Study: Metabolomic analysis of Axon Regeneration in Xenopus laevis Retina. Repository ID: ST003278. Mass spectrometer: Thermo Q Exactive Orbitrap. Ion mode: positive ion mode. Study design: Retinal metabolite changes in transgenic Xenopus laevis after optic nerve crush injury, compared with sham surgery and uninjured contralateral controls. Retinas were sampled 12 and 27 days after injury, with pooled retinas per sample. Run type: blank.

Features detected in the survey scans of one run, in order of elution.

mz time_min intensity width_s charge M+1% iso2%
268.2114 8.80 3.8e4 6 1 13 -
296.2427 8.80 3.6e4 6 - - -
227.1250 8.80 3.6e4 6 1 13 -
336.2738 8.80 3.2e4 6 1 21 -
129.1386 8.80 3.1e4 5 - - -
224.1853 8.80 2.6e4 6 1 11 -
213.1095 8.80 2.4e4 6 - - -
232.0489 8.80 2.3e4 6 - - -
326.2532 8.80 2.3e4 6 - - -
289.1407 8.80 2.2e4 6 1 13 -
277.1137 8.80 2.2e4 6 - - -
321.1588 8.80 2.1e4 6 1 15 -
105.0426 8.83 2.4e5 2 - - -
113.1075 8.83 1.8e5 2 1 7 -
102.1281 8.83 1.1e5 5 1 6 -
284.3307 8.83 1.1e5 7 1 24 2
255.1563 8.83 8.4e4 6 1 12 -
117.1388 8.83 7.3e4 6 1 7 -
103.1233 8.83 6.8e4 2 - - -
75.1004 8.83 6.5e4 4 - - -
217.1044 8.83 5.1e4 7 - - -
111.0919 8.83 4.8e4 6 1 6 -
353.1448 8.83 4.0e4 6 1 29 -
83.0609 8.83 3.9e4 3 - - -
305.1565 8.83 3.2e4 7 - - -
133.1335 8.83 2.6e4 7 - - -
278.2322 8.83 2.6e4 6 - - -
90.0918 8.83 2.6e4 4 - - -
97.0764 8.83 2.5e4 2 - - -
208.0391 8.84 1.7e5 6 1 8 -
227.0336 8.84 1.1e5 3 1 7 -
241.0492 8.84 9.6e4 9 - - -
310.9858 8.84 7.0e4 6 1 10 -
296.9703 8.84 5.7e4 6 - - -
325.0015 8.84 2.6e4 6 - - -
355.2813 8.87 3.4e4 7 - - -
146.9802 8.92 1.5e5 3 - - -
204.2262 8.92 1.1e5 3 - - -
265.1444 8.92 1.0e5 3 1 11 43
208.0391 8.92 6.5e4 3 - - -
